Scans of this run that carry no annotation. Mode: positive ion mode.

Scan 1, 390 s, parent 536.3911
133.082 111
177.109 92
254.140 59
289.159 74
375.194 63
417.704 57
517.320 59
527.875 319
528.371 207
528.878 72
530.351 131
534.348 76
534.840 122
536.389 999

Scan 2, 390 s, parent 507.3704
133.083 250
243.146 157
414.760 322
415.260 367
417.239 177
465.167 173
498.855 733
499.355 302
499.853 169
501.338 322
505.300 165
505.824 165
505.862 431
507.368 999

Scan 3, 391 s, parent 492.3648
133.086 153
177.109 129
295.692 127
395.220 131
483.847 999
484.348 683
484.851 399
486.326 370
486.825 210
487.320 208
487.382 115
489.373 117
490.313 263
492.360 987

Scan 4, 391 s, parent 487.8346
133.084 162
134.089 126
221.136 170
232.126 178
392.744 221
395.223 253
401.162 134
424.183 170
453.324 138
476.845 581
479.323 138
485.345 999
485.854 391
487.829 509

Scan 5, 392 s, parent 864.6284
131.084 70
133.082 46
177.112 86
265.156 50
277.091 71
309.188 43
341.205 43
397.234 46
584.945 45
627.287 46
847.595 71
861.615 75
862.613 54
864.623 999

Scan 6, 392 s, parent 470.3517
133.090 208
370.731 359
373.213 218
373.709 191
451.362 154
461.835 999
462.334 463
462.838 231
464.314 583
464.816 231
468.299 154
468.387 459
468.800 171
470.348 979

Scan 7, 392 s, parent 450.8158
177.109 157
340.209 149
340.705 184
351.197 206
351.696 127
439.823 385
440.325 537
440.828 226
442.302 870
442.806 388
443.307 264
448.337 215
448.838 336
450.812 999

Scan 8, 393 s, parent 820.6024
93.073 46
109.100 42
133.084 62
177.113 67
178.069 46
257.240 46
265.164 51
485.290 52
803.573 160
804.577 84
817.500 54
817.581 66
818.581 44
820.599 999

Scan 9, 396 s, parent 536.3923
133.085 138
221.135 94
261.105 48
333.185 61
436.776 53
439.252 54
527.875 404
528.377 191
528.876 77
530.351 205
530.857 69
531.363 57
533.383 91
536.389 999

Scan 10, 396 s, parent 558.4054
144.077 68
146.091 84
163.072 90
458.779 70
461.250 73
461.277 68
528.374 71
549.886 335
550.388 112
550.884 114
552.364 90
552.873 100
556.436 251
558.403 999

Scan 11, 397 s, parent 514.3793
133.087 140
177.112 74
414.760 108
417.237 60
495.389 108
505.862 628
506.365 195
506.863 136
507.371 93
508.339 193
508.844 147
509.336 61
512.412 215
514.376 999

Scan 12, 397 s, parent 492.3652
133.085 110
177.108 91
384.230 85
384.736 51
392.747 194
393.741 52
395.224 98
483.848 642
484.351 415
484.850 183
486.326 280
486.825 180
487.334 50
492.361 999

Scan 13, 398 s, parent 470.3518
133.084 126
362.221 159
370.733 208
373.211 105
451.360 191
452.367 91
453.318 137
461.836 999
462.337 437
462.840 182
464.312 361
464.816 163
468.387 329
470.349 693

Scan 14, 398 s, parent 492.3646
102.068 69
133.085 104
254.141 82
384.735 71
392.745 102
395.225 152
483.851 882
484.350 419
484.853 184
486.330 341
486.828 188
489.310 76
489.364 98
492.362 999

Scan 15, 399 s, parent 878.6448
117.088 13
133.086 16
177.110 15
221.140 22
265.158 14
309.191 11
315.293 14
353.228 14
645.462 14
705.416 10
709.535 11
861.615 56
862.612 39
878.641 999

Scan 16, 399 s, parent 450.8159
133.086 259
210.114 139
340.208 226
348.722 108
351.199 506
362.222 314
439.823 452
440.323 332
440.827 128
442.299 793
442.802 433
448.336 125
448.834 188
450.815 999

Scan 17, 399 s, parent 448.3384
133.084 159
283.175 108
340.209 202
348.718 226
349.216 107
351.199 291
439.823 999
440.323 452
440.823 143
441.326 93
442.300 813
442.801 193
445.340 133
448.339 508

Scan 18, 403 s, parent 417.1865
101.059 54
105.034 155
129.056 47
177.090 202
257.070 132
259.083 54
275.081 195
318.192 63
385.114 59
395.230 51
401.214 68
415.244 68
415.280 55
417.183 999

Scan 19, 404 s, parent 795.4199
105.032 539
111.042 208
177.090 999
273.169 731
377.195 578
401.214 482
473.270 325
577.295 385
578.304 229
601.318 505
777.402 322
778.407 211
791.592 517
792.591 532

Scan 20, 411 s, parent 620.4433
179.114 27
247.171 18
269.094 17
296.189 17
307.167 17
309.069 18
351.238 18
589.058 20
600.464 21
601.478 21
616.489 19
617.491 38
618.488 34
620.441 999

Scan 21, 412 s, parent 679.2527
133.084 34
177.123 32
185.112 34
337.105 417
338.108 114
342.312 35
365.134 999
366.140 210
367.143 37
495.336 34
509.220 36
663.444 39
677.398 36
677.444 40

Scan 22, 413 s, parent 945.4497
105.031 229
177.088 128
201.113 139
307.143 98
365.141 116
378.196 98
563.276 90
569.243 90
599.286 161
601.323 105
769.360 94
824.427 90
943.507 94
945.446 999

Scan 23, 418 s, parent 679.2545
137.129 32
188.105 34
195.137 32
212.130 35
221.136 36
227.125 35
337.103 696
338.107 86
365.136 999
366.137 227
367.139 54
455.350 34
485.049 32
677.428 60

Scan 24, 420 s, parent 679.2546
155.101 37
279.838 37
330.241 36
337.103 625
338.106 203
339.112 54
365.134 999
366.137 236
367.143 48
667.457 49
669.434 84
675.472 108
675.985 42
677.433 44

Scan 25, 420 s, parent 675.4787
111.081 33
127.153 38
133.084 58
163.075 42
177.109 42
337.102 692
338.114 36
343.149 35
360.180 65
365.135 999
366.136 175
482.164 32
631.382 32
675.478 251

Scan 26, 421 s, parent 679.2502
245.109 28
337.104 405
337.177 28
338.108 98
365.134 999
366.135 181
367.142 38
401.209 30
405.303 26
493.347 27
676.470 26
677.314 31
677.411 40
677.474 33

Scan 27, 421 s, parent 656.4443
102.066 129
133.087 165
338.105 242
339.103 137
365.133 302
366.137 137
367.141 153
369.226 169
644.947 197
645.446 169
653.465 721
653.964 999
654.461 274
656.439 359

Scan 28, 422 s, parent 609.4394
105.030 47
133.083 71
163.073 162
221.112 47
333.190 55
377.210 54
395.366 231
396.372 110
531.385 45
600.922 111
601.417 75
603.411 45
603.910 48
609.437 999

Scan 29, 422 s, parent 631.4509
133.084 47
189.016 46
243.098 39
261.107 323
262.115 42
337.105 154
338.109 40
409.123 246
410.133 80
507.199 128
508.202 43
622.934 73
629.235 999
631.451 350

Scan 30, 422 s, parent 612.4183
133.085 172
177.111 198
333.184 160
337.105 140
377.202 143
395.368 593
396.366 223
531.384 155
600.922 238
601.418 220
609.435 996
609.938 830
610.443 718
612.414 999

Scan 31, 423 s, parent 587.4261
102.067 38
133.084 78
177.113 56
197.222 35
333.187 41
377.216 62
578.908 220
579.409 90
579.917 64
581.387 111
581.894 53
582.396 48
584.312 33
587.423 999

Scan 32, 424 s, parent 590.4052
133.085 130
177.113 91
333.182 70
337.103 91
578.909 245
579.410 83
579.912 123
580.426 71
581.386 117
581.888 110
587.424 616
587.925 760
588.425 479
590.401 999

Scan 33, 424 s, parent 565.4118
102.065 36
133.084 68
177.111 35
221.135 27
333.187 23
349.776 29
365.141 27
556.898 199
557.399 145
557.900 84
559.373 63
559.872 38
563.336 21
565.410 999

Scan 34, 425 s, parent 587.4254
133.084 121
189.132 77
252.270 77
283.257 80
365.132 157
377.195 86
377.223 92
437.743 80
481.309 77
519.890 89
578.910 118
579.415 98
584.585 83
587.428 999

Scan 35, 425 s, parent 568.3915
133.085 108
177.109 96
221.137 120
333.187 161
463.261 86
556.898 270
557.400 200
557.898 200
559.375 243
559.881 156
565.409 900
565.912 898
566.411 525
568.389 999

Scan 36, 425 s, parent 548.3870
117.088 88
133.082 85
177.110 90
243.148 90
337.106 217
365.121 81
377.218 87
537.365 203
537.863 95
538.367 116
545.344 87
545.876 999
546.375 652
546.876 394

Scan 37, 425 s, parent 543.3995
102.067 36
133.086 54
177.110 36
333.184 31
377.217 30
436.767 35
439.249 31
534.883 428
535.385 153
535.886 76
536.388 42
537.364 97
537.861 49
543.397 999

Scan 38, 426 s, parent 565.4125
124.077 78
177.116 89
323.169 78
355.277 70
486.320 73
535.376 70
556.894 184
557.318 98
557.391 198
557.435 128
557.895 106
559.882 100
563.384 89
565.408 999

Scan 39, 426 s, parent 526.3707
144.077 69
177.112 93
188.102 79
221.134 137
243.146 72
285.277 69
417.232 120
515.349 236
515.421 72
515.850 288
516.350 152
523.861 999
524.364 784
524.863 230

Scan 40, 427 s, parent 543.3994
133.082 134
177.105 112
227.124 143
337.103 109
519.003 140
525.386 112
534.884 364
535.386 255
535.883 221
537.359 171
537.864 159
540.406 125
541.332 115
543.400 999

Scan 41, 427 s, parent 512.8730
102.068 110
113.062 116
133.083 223
177.090 437
197.225 113
221.130 128
265.159 147
328.266 131
406.249 241
414.761 122
501.834 128
504.359 122
511.334 119
512.871 999

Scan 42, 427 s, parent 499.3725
117.089 48
133.085 135
177.090 85
178.092 47
392.748 52
395.223 92
395.722 90
490.857 711
491.359 498
491.858 255
492.355 59
493.336 321
493.837 149
499.369 999

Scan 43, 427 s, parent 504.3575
133.084 119
134.088 68
177.111 80
221.138 88
395.224 92
395.730 70
406.245 77
493.335 354
493.837 275
494.334 124
501.319 96
501.850 999
502.349 408
502.849 246

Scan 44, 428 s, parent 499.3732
102.067 38
133.085 73
177.113 84
210.115 38
392.748 110
482.343 45
482.841 47
490.858 999
491.358 559
491.861 202
493.335 383
493.835 168
494.338 39
499.370 916

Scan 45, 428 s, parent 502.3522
133.085 197
221.138 141
254.140 207
384.232 129
395.221 181
490.858 998
491.359 780
491.856 229
493.333 734
493.837 393
499.371 861
499.871 839
500.372 275
502.349 999

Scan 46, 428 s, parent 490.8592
133.084 373
210.128 104
221.139 107
384.229 137
384.740 180
392.747 202
441.257 113
473.358 107
482.340 119
482.852 202
488.320 156
488.368 107
488.823 113
490.857 999

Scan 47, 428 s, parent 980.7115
91.059 50
112.121 56
115.079 44
169.121 52
221.157 46
264.031 42
279.113 44
305.209 42
312.205 44
405.391 46
963.703 70
977.505 48
978.616 52
980.703 999

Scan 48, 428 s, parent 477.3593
111.115 70
133.085 81
177.110 90
221.135 94
370.732 136
373.209 155
468.844 999
469.347 577
469.847 179
470.344 61
471.321 474
471.823 269
472.320 126
477.357 782

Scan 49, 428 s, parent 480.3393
133.085 210
373.209 171
384.227 117
468.846 792
469.343 473
469.844 314
470.348 168
471.323 999
471.825 418
472.322 119
477.357 408
477.858 514
478.357 115
480.336 761

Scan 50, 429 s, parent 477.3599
133.086 193
362.217 97
370.739 195
371.229 78
373.212 85
460.332 79
460.837 66
468.843 999
469.345 677
469.848 272
471.321 529
471.826 275
472.323 99
477.356 960

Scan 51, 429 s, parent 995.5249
105.032 223
111.043 426
129.053 198
177.090 999
201.111 494
273.168 567
377.194 717
378.198 192
401.215 274
473.271 321
577.298 321
601.319 344
777.405 187
801.423 214

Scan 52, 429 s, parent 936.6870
133.088 93
195.214 29
265.162 30
268.065 29
329.313 33
395.370 41
417.253 29
427.192 30
429.352 31
557.811 29
777.809 29
920.650 55
933.576 45
936.682 999

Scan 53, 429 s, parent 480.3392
133.084 145
362.223 187
362.719 142
371.236 149
373.210 156
468.843 999
469.344 657
469.852 162
471.321 841
471.824 287
472.321 323
477.359 487
477.858 454
480.335 521

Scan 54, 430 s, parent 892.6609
133.083 48
177.109 31
285.287 17
655.415 17
679.403 19
722.377 13
875.626 61
875.743 19
876.636 31
877.640 20
878.634 15
890.457 12
890.555 15
892.654 999

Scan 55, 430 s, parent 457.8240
133.085 140
177.115 112
348.722 119
351.197 144
351.703 104
446.830 570
447.333 430
447.833 182
449.308 999
449.809 630
450.312 137
455.346 267
455.843 210
457.821 724

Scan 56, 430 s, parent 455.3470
133.084 145
141.111 94
325.287 88
340.207 149
348.721 147
349.760 83
351.194 184
446.832 959
447.334 637
447.834 221
448.335 114
449.309 999
449.810 607
455.345 548

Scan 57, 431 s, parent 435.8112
133.085 152
232.127 171
254.141 109
318.197 118
329.186 445
329.687 183
424.819 264
425.319 295
425.816 105
427.297 999
427.797 380
428.298 190
433.331 152
435.808 518

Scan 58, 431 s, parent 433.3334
133.083 84
285.280 82
318.193 88
329.186 95
329.693 93
377.203 84
413.260 68
416.299 247
424.819 537
425.317 403
425.814 129
427.295 999
427.796 598
433.332 222

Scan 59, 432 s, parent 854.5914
111.052 35
132.071 29
177.090 48
207.015 32
309.251 34
331.329 34
482.496 34
515.281 35
833.619 58
850.638 257
851.647 87
852.637 40
852.651 32
854.587 999

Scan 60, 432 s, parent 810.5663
155.131 16
181.120 18
330.302 18
547.301 17
626.341 19
638.420 17
789.587 21
790.583 19
806.609 146
807.494 23
807.610 109
807.883 16
808.617 34
810.563 999

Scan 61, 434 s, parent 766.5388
107.967 14
117.090 15
225.086 15
324.170 19
365.135 23
449.297 17
450.302 18
473.342 16
745.545 15
746.557 17
762.585 120
763.584 45
764.582 19
766.537 999

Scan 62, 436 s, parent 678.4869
295.062 20
337.106 268
338.103 65
364.692 23
365.135 605
366.138 125
367.145 22
465.334 21
476.731 21
657.499 29
674.538 48
675.532 59
676.460 25
678.483 999

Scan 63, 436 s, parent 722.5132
123.042 86
135.116 97
221.136 101
240.136 130
292.833 86
345.142 97
365.135 138
381.103 116
381.270 89
435.367 89
719.413 112
720.570 97
720.635 93
722.508 999

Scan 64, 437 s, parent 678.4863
105.031 38
161.134 39
337.103 728
338.107 200
339.104 49
365.135 999
366.139 300
367.141 97
657.506 43
674.526 47
675.446 57
675.482 62
675.543 42
678.483 808

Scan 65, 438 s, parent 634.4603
105.071 58
145.102 58
155.097 67
158.074 58
199.123 61
205.186 58
291.188 64
337.105 91
354.255 61
417.318 61
517.553 64
616.913 64
631.416 64
634.454 999

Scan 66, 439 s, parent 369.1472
105.032 147
106.037 35
123.044 45
177.088 167
178.094 39
239.054 53
257.069 43
269.068 33
361.099 62
362.094 48
366.139 62
367.141 158
367.246 35
369.144 999

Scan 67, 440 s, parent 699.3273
105.032 234
106.036 44
109.103 47
111.042 39
163.069 36
177.089 999
178.093 199
337.100 46
343.153 55
377.194 828
378.197 284
379.190 50
577.296 142
578.305 48

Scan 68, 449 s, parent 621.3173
105.032 93
111.042 50
123.046 59
149.053 52
161.096 52
177.090 190
233.083 109
234.083 86
273.166 97
365.132 61
413.192 88
417.180 66
618.309 57
621.315 999

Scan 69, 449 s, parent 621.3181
102.065 36
105.033 36
111.045 61
151.109 37
177.091 39
177.126 39
201.114 48
233.077 106
321.110 64
391.203 48
411.349 41
417.183 44
618.290 76
621.314 999

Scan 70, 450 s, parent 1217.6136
177.090 18
201.111 32
255.157 16
273.167 13
377.195 12
401.215 17
402.217 14
599.286 13
745.335 17
841.422 14
1213.658 45
1214.657 23
1215.660 14
1217.609 999

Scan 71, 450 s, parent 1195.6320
111.041 228
177.089 999
183.101 283
201.110 705
255.159 215
273.168 408
377.195 361
378.200 298
401.214 252
473.274 272
577.298 265
1001.533 208
1178.618 197
1195.626 263

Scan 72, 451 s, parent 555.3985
113.096 114
133.089 132
136.121 132
170.132 141
309.277 999
310.278 173
331.098 114
338.109 109
473.308 141
546.882 450
547.382 182
549.342 109
553.380 118
555.400 554

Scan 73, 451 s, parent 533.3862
141.113 283
260.175 112
262.128 102
275.142 200
309.277 897
310.279 227
311.284 125
524.873 408
525.373 276
525.864 128
527.347 279
527.844 155
531.295 148
533.384 999

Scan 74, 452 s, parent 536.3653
111.117 101
121.098 93
145.111 115
291.263 93
309.277 999
311.247 90
524.872 284
525.372 208
525.867 111
527.347 313
533.383 478
533.883 539
534.381 270
536.364 758

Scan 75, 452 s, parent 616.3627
96.087 109
105.032 90
111.044 176
157.089 109
177.089 520
207.181 90
337.107 120
377.195 999
378.198 359
379.200 109
405.234 112
599.345 352
599.522 109
600.334 206

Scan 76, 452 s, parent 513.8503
133.086 156
177.090 512
309.278 999
310.279 512
377.199 162
500.228 149
502.858 290
503.356 263
503.864 194
505.337 294
505.833 156
511.372 539
511.870 422
513.850 868

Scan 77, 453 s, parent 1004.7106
97.103 101
177.094 90
223.930 83
263.233 90
309.277 999
310.280 278
327.231 87
353.316 83
439.280 97
475.196 83
585.796 87
826.030 90
945.523 83
1004.711 627

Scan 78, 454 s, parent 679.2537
124.078 23
231.218 25
337.103 509
338.107 99
339.106 56
365.135 999
366.138 176
367.142 57
381.341 22
383.152 23
499.358 21
537.310 21
596.387 28
661.425 24

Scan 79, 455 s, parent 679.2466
123.120 26
163.072 31
200.123 28
309.132 26
330.736 27
337.103 691
338.109 142
362.051 26
365.134 999
366.137 327
367.140 68
596.212 26
654.383 29
677.447 34

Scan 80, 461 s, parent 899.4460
105.066 310
111.078 72
123.083 56
177.147 999
178.150 115
201.173 82
377.314 603
378.317 123
577.483 437
578.485 137
705.571 63
706.573 44
777.650 160
778.651 75

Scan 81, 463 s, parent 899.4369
105.066 310
111.079 74
177.146 999
178.150 102
293.225 50
377.314 527
378.318 162
379.323 58
505.398 58
577.480 291
578.482 151
705.575 112
777.653 64
778.641 66

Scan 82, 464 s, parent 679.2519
146.093 19
197.010 22
288.687 21
297.183 20
337.104 470
338.106 51
339.113 30
346.218 19
365.134 999
366.138 126
367.143 19
412.697 22
628.463 21
677.425 43

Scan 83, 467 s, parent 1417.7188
199.103 13
201.109 18
273.162 15
313.193 12
383.204 19
401.216 24
673.384 12
745.339 25
841.425 14
1412.761 23
1413.744 66
1414.767 47
1415.779 13
1417.713 999

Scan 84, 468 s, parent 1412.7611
177.093 514
183.097 309
201.111 338
202.108 323
219.139 397
283.147 294
297.159 309
383.197 558
401.213 999
402.219 353
563.295 323
577.303 543
649.393 353
1412.767 955

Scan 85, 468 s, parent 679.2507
131.086 24
163.078 25
179.066 24
213.110 27
251.087 27
282.081 28
337.105 497
337.171 26
338.109 107
339.107 38
365.134 999
366.136 222
367.131 50
677.451 32

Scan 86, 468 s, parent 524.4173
147.118 210
175.134 161
225.160 189
283.176 573
388.314 175
479.392 259
507.389 182
517.599 175
518.875 182
521.213 999
521.346 461
522.218 740
522.350 230
524.413 971

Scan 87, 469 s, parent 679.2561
175.147 22
185.134 24
224.168 22
284.282 25
323.037 23
337.103 512
338.105 74
339.110 43
365.134 999
366.139 313
367.140 61
369.931 26
475.312 22
677.444 39

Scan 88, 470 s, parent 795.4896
146.095 85
246.147 96
338.113 85
342.262 85
365.129 147
366.163 88
368.186 88
374.230 100
411.212 88
428.311 88
480.293 88
791.464 96
793.557 111
795.489 999

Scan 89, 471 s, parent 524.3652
95.086 56
177.102 61
241.110 59
243.115 59
319.782 64
486.377 59
507.360 64
507.410 82
509.375 71
520.996 61
521.213 370
521.341 125
522.215 196
524.364 999

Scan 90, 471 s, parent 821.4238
124.047 75
177.091 91
178.098 119
305.074 72
337.101 96
345.134 106
578.294 83
599.271 153
617.289 220
618.295 137
629.041 72
800.444 93
818.402 155
821.420 999

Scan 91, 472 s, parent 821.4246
105.032 79
129.053 94
177.090 140
365.136 130
477.246 123
545.233 79
578.302 77
599.282 219
600.278 82
617.287 294
618.301 156
674.910 75
819.493 77
821.417 999

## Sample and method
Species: Homo sapiens
Mass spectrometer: maXis
Run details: material: skin swab
Study: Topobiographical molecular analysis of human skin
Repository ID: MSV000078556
